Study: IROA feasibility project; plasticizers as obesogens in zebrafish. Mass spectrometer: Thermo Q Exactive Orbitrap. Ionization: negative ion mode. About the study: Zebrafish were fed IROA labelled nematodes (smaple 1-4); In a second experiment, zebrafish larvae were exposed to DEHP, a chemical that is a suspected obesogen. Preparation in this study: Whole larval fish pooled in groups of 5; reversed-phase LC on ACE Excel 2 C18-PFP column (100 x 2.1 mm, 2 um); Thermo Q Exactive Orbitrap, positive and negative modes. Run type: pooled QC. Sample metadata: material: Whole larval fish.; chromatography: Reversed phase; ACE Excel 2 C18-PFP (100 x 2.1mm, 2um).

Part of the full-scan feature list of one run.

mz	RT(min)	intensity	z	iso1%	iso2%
109.029	6.49	1.2e5	-	-	-
300.963	6.49	6.5e4	-	-	-
92.025	6.49	1.3e5	-	-	-
205.071	6.49	8.4e4	1	11	-
219.088	6.49	7.9e4	1	10	-
88.965	6.49	7.5e4	-	-	-
167.046	6.49	6.3e4	-	-	-
217.119	6.50	8.7e4	1	13	-
174.059	6.50	2.5e5	-	-	-
75.008	6.51	1.1e5	-	-	-
153.030	6.51	6.5e4	-	-	-
147.066	6.51	2.1e5	1	5	-
99.019	6.52	9.9e4	-	-	-
211.083	6.52	7.4e4	-	-	-
190.051	6.52	3.2e5	1	14	-
253.083	6.52	1.4e5	1	13	-
158.082	6.52	7.0e4	-	-	-
246.008	6.52	3.9e5	1	9	4
89.024	6.52	2.0e5	-	-	-
275.066	6.52	1.3e5	1	11	-
156.067	6.53	7.1e4	-	-	-
204.124	6.54	6.4e4	-	-	-
92.025	6.55	1.1e5	1	5	-
219.088	6.56	2.3e5	1	10	-
126.905	6.56	1.3e5	-	-	-
233.030	6.56	6.3e4	-	-	-
283.069	6.57	2.3e5	1	15	-
188.093	6.60	8.7e4	1	10	-
142.087	6.61	1.4e5	-	-	-
169.099	6.61	1.4e5	1	9	-
89.010	6.61	6.2e4	-	-	-
248.990	6.62	6.3e4	-	-	-
286.090	6.63	9.4e4	1	11	-
199.061	6.66	9.2e4	-	-	-
92.025	6.67	1.3e5	-	-	-
238.969	6.68	8.1e4	-	-	-
259.013	6.69	1.4e5	1	11	-
197.043	6.70	4.7e5	1	7	1
131.071	6.70	2.6e5	1	8	-
158.082	6.70	1.8e5	1	10	-
